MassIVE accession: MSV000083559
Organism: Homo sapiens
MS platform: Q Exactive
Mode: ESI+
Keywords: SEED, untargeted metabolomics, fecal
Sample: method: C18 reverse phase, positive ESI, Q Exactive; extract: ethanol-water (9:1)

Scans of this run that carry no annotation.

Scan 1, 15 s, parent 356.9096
m/z (Th)	Height
90.9767	1000
220.9347	711
288.9216	286

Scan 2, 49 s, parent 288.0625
m/z (Th)	Height
57.0703	87
90.9766	1000
111.0438	110
114.0547	40
154.0862	44
212.0922	43
220.9344	299
224.0910	102
237.9084	105
242.1017	48
288.0624	288

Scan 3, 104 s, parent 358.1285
m/z (Th)	Height
210.0917	44
211.0992	1000
212.1028	177
285.0991	96
286.1067	178
314.1379	461
315.1411	111
358.1286	178

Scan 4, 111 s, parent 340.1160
m/z (Th)	Height
58.0657	216
80.9482	58
114.0916	25
209.1648	32
296.1248	544
297.1292	131
314.1356	67
321.1531	31
322.2498	151
340.1165	1000

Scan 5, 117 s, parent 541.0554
m/z (Th)	Height
92.0494	92
108.0443	154
156.0113	1000
157.0149	60
271.0314	631
272.0338	72

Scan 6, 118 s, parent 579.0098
m/z (Th)	Height
56.0587	52
86.9730	63
301.0722	700
326.9901	99
345.0002	1000
363.0096	136
422.3506	79
579.0094	125

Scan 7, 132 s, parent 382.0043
m/z (Th)	Height
80.9482	53
176.1070	342
177.1094	58
194.0818	88
204.1018	317
219.0653	279
222.1126	767
228.1017	82
232.0961	56
256.0969	58
274.1056	71
292.1179	1000
293.1219	215
320.1488	82
338.1594	936
339.1635	86
358.9884	500
364.1407	74

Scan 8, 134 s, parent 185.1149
m/z (Th)	Height
84.9598	1000
102.9703	157
114.9562	63
115.9641	47
116.9719	77
117.9797	146
120.9808	53
125.0597	45
125.9862	107
126.0550	50
132.9668	40
143.9968	219
153.0544	61
161.9695	48
162.0073	111
185.1149	128

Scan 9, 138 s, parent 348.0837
m/z (Th)	Height
80.9481	93
90.9767	86
146.0131	85
215.0894	113
230.0808	285
300.0864	83
301.0885	733
302.1010	528
319.0995	109
348.0832	1000

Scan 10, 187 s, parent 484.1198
m/z (Th)	Height
59.0496	1000
82.9450	44
117.0909	313
175.1327	44
202.1228	55
209.9303	43
291.1482	420
292.1553	292
323.1388	290
324.1455	146
382.4125	41
484.1209	493

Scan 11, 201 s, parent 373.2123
m/z (Th)	Height
74.0967	1000
268.0966	440
269.0997	82
286.1071	209
300.1225	96

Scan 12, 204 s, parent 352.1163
m/z (Th)	Height
80.9480	67
90.9350	61
90.9766	675
92.0916	54
99.9069	59
149.0597	82
177.1466	57
230.1396	111
310.2333	245
334.1032	86
352.1159	1000

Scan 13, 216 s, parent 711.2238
m/z (Th)	Height
316.0853	160
370.0598	50
398.0910	1000
399.0941	189
416.1016	222
417.1048	42

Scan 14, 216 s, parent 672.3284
m/z (Th)	Height
268.0964	1000
269.0996	146
286.1068	373
287.1101	57
314.1379	427
315.1411	73

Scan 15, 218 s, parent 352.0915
m/z (Th)	Height
80.9480	39
90.9766	162
230.1407	68
268.0976	108
305.0809	92
319.0952	143
328.1024	70
333.1116	603
334.1042	102
335.1091	27
342.1173	351
352.0959	1000

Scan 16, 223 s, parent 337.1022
m/z (Th)	Height
80.9478	12
232.9276	6
308.0886	33
337.1010	1000

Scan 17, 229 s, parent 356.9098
m/z (Th)	Height
80.9481	48
90.9767	1000
220.9348	757
222.8802	41
232.8206	41
249.1832	54
288.9216	226
289.2157	40

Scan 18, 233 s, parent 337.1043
m/z (Th)	Height
80.9480	6
337.1040	1000

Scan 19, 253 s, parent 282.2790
m/z (Th)	Height
57.0704	142
71.0859	112
85.1013	79
242.2843	1000

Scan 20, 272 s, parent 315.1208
m/z (Th)	Height
105.0335	181
149.0598	1000
150.0632	109
268.0965	180
286.1069	75

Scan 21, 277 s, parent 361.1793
m/z (Th)	Height
80.9481	51
90.9767	345
105.0336	409
156.9495	48
158.9643	122
163.0754	1000
164.0788	134
361.1782	425

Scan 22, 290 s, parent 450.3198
m/z (Th)	Height
64.9777	36
66.0614	28
72.1029	38
80.9477	48
90.9769	77
107.9672	65
175.1339	39
193.9035	37
253.0214	45
288.0193	56
330.1733	38
360.3224	415
361.3264	56
450.3193	1000

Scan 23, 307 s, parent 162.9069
m/z (Th)	Height
90.9767	55
105.0335	1000
106.0368	74
121.0158	42
122.0713	67
123.0115	45
123.0792	48
123.0915	60
147.0915	46

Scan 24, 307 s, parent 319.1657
m/z (Th)	Height
63.0418	18
80.9482	45
82.9451	54
90.9766	44
182.8943	36
184.8889	374
243.2960	23
252.8763	30
254.9306	25
319.1664	1000
